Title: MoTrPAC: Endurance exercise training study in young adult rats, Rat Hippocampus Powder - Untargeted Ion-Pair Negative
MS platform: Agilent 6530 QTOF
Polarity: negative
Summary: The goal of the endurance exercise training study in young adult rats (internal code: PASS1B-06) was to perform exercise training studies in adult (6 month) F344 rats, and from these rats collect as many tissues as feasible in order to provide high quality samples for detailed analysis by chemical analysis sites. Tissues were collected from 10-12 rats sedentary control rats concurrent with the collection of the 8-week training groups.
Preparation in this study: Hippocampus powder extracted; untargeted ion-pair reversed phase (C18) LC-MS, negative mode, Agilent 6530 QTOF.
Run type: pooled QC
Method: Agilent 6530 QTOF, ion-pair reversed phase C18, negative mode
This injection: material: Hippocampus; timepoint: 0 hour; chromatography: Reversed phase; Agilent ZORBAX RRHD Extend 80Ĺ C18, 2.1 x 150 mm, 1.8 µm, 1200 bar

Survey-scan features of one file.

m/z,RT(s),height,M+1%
1079.942,269,1.4e3,-
360.163,275,1.2e3,-
280.104,275,1.1e3,-
117.929,275,9.1e2,-
102.976,276,2.0e3,-
442.084,276,1.4e3,-
451.114,276,1.2e3,47
380.030,276,9.2e2,-
199.851,278,1.7e3,-
337.026,278,9.9e2,-
500.005,278,9.4e2,-
404.063,280,9.7e2,-
134.895,284,1.2e3,-
159.941,285,1.0e3,-
955.972,289,1.2e3,-
796.207,289,1.0e3,-
130.945,290,1.7e3,-
383.115,291,2.7e3,-
365.918,292,9.4e2,-
118.925,293,1.5e3,-
607.040,293,1.2e3,-
997.190,294,1.6e3,-
871.221,294,1.3e3,39
623.879,294,1.1e3,-
634.154,295,1.7e3,-
601.040,295,1.1e3,-
802.227,295,1.1e3,-
489.105,295,9.2e2,-
603.041,296,1.8e3,-
660.054,296,1.5e3,-
645.090,297,2.6e3,24
627.018,297,1.3e3,43
429.951,297,1.0e3,-
1075.129,297,9.2e2,-
975.207,298,3.3e3,43
429.029,299,1.2e3,-
488.103,300,3.0e3,-
216.855,304,1.5e3,-
426.084,306,2.2e3,-
511.953,306,9.2e2,-
234.975,306,9.0e2,-
425.080,308,2.4e3,-
762.210,308,1.3e3,-
274.105,308,1.1e3,-
365.920,308,1.0e3,-
425.082,309,2.0e3,-
217.003,311,1.5e3,-
529.926,311,1.3e3,-
291.990,311,9.3e2,-
141.016,312,1.1e3,-
474.968,312,1.1e3,-
467.036,315,2.1e3,-
429.949,315,1.2e3,-
450.131,315,9.1e2,-
543.020,316,1.8e3,-
933.160,316,1.0e3,-
891.114,317,3.5e3,30
544.979,317,2.9e3,25
560.994,317,1.3e3,-
557.988,317,1.3e3,-
558.990,317,1.1e3,-
779.120,318,2.1e3,32
913.094,318,1.4e3,-
333.060,319,2.9e3,21
603.072,320,2.1e3,-
619.038,320,1.1e3,-
463.024,322,3.4e3,-
634.001,322,1.8e3,-
481.997,322,1.7e3,-
687.072,322,1.7e3,-
709.054,322,1.1e3,-
1056.032,323,2.7e3,26
241.012,323,1.6e3,-
399.033,323,1.1e3,-
483.031,324,1.6e3,-
335.978,324,1.5e3,-
293.048,325,1.6e3,-
461.023,325,1.4e3,-
1051.945,326,1.5e3,54
326.987,326,1.3e3,-
515.058,328,2.3e3,-
811.085,328,1.4e3,-
431.057,329,3.4e3,-
461.988,329,2.6e3,-
719.098,329,2.1e3,29
1170.067,329,1.7e3,111
758.014,329,1.5e3,-
445.993,329,1.5e3,-
577.109,329,1.0e3,-
483.967,329,9.7e2,-
372.963,330,3.6e3,27
859.077,330,3.2e3,22
874.041,330,3.2e3,-
875.046,330,3.1e3,-
1133.120,330,2.7e3,21
993.142,330,2.5e3,-
645.051,330,2.0e3,-
1139.138,330,2.0e3,42
668.990,330,1.9e3,-
865.092,330,1.9e3,25
1155.103,330,1.6e3,-
371.006,330,1.4e3,-
536.139,330,1.3e3,-
1151.092,330,1.3e3,38
721.067,330,1.2e3,-
896.022,330,1.2e3,-
877.049,330,1.1e3,-
1173.075,330,1.0e3,-
1015.126,330,9.5e2,-
507.045,330,9.4e2,-
281.082,331,2.1e3,-
182.013,331,1.7e3,-
752.084,331,1.1e3,-
651.067,331,9.3e2,-
158.940,332,2.8e3,-
578.123,332,1.8e3,-
102.976,333,2.4e3,-
517.975,334,1.5e3,-
465.064,335,1.0e3,-
449.976,335,1.0e3,-
444.091,335,9.7e2,-
435.958,336,2.2e3,-
595.941,336,1.0e3,-
447.960,337,1.4e3,-
455.039,337,1.2e3,-
251.053,337,1.0e3,-
722.969,337,9.2e2,-
525.042,338,1.4e3,-
165.040,338,1.1e3,-
509.033,338,9.1e2,-
523.029,339,4.0e3,-
142.999,339,3.3e3,-
210.046,339,2.8e3,-
598.098,339,2.6e3,47
439.044,339,2.5e3,32
117.019,339,1.5e3,-
509.156,339,1.5e3,-
669.020,339,1.0e3,-
522.087,339,1.0e3,-
782.096,339,9.8e2,64
417.949,339,9.6e2,-
381.032,339,9.5e2,-
99.009,340,2.9e3,-
112.989,340,2.7e3,-
262.094,340,2.3e3,-
175.025,340,2.1e3,-
689.017,340,1.9e3,60
1109.306,340,1.7e3,63
145.014,340,1.4e3,-
89.025,340,1.3e3,-
668.101,340,1.0e3,-
59.014,341,2.1e3,-
111.009,341,1.9e3,-
589.107,341,1.8e3,-
141.017,341,1.4e3,-
521.046,341,9.3e2,-
516.007,342,1.3e3,-
462.031,342,1.2e3,-
380.030,343,3.3e3,-
738.202,343,2.7e3,27
645.122,343,1.8e3,-
382.030,343,9.8e2,-
241.013,344,2.3e3,-
508.109,344,2.0e3,-
529.039,344,1.4e3,47
433.039,344,1.2e3,-
85.030,344,1.2e3,-
467.038,346,1.6e3,-
471.104,346,1.5e3,-
196.029,346,1.3e3,-
1023.978,347,2.3e3,-
663.133,347,1.8e3,28
681.143,347,1.5e3,-
441.050,347,1.5e3,-
505.135,347,1.5e3,-
343.029,347,1.1e3,-
102.976,348,4.2e3,-
592.225,348,2.5e3,-
423.040,348,2.2e3,-
610.234,348,1.8e3,-
574.213,348,1.4e3,-
936.229,348,1.2e3,-
483.980,349,2.3e3,-
1135.335,349,2.3e3,42
391.967,349,1.2e3,-
571.048,349,1.1e3,-
419.067,350,3.8e3,-
383.046,350,2.8e3,-
472.129,350,2.7e3,-
57.035,350,1.7e3,-
437.070,350,1.3e3,-
627.139,350,1.1e3,-
465.969,351,3.6e3,19
163.025,351,2.6e3,-
1084.025,351,2.2e3,-
314.018,351,1.9e3,-
624.011,351,1.7e3,-
550.117,351,1.7e3,-
1130.033,351,1.0e3,-
888.629,352,4.3e3,-
